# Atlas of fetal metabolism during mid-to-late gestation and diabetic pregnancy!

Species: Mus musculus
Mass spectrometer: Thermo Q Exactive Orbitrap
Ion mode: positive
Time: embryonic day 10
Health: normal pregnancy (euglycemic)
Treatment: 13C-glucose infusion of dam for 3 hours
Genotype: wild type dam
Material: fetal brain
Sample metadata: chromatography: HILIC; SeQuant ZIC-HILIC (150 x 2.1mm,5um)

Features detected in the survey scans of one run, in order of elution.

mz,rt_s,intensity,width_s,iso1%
174.095,346,2.2e4,22,-
167.091,346,1.6e4,22,-
219.133,350,7.2e4,44,-
400.114,350,3.9e4,28,-
337.159,350,2.8e4,22,-
116.064,353,2.6e5,16,-
160.097,353,2.5e5,28,-
354.201,353,1.3e5,34,24
731.238,353,1.2e5,25,47
117.107,353,1.1e5,25,-
90.092,353,3.9e4,66,-
212.070,353,2.4e4,31,-
422.157,353,2.4e4,22,-
428.238,353,1.9e4,25,-
250.050,356,1.9e5,57,-
120.084,356,1.3e5,28,-
286.175,356,8.9e4,34,26
154.026,356,7.3e4,25,-
498.279,356,4.9e4,31,-
176.992,356,2.4e4,25,-
368.166,356,2.4e4,15,-
282.145,356,2.3e4,25,-
171.089,356,2.1e4,25,-
173.092,359,1.9e5,37,-
160.034,359,9.0e4,28,-
253.115,359,5.9e4,19,-
445.164,359,4.1e4,57,-
244.129,359,3.5e4,22,-
220.093,359,3.1e4,28,-
245.124,359,2.5e4,28,-
786.160,359,2.0e4,12,-
70.064,359,1.7e4,19,-
116.087,362,2.4e5,25,-
284.098,362,7.3e4,28,-
309.147,362,7.1e4,25,-
147.044,362,5.1e4,25,-
157.097,362,4.8e4,50,-
211.105,362,3.7e4,15,-
288.202,362,3.6e4,38,-
260.196,362,2.3e4,28,-
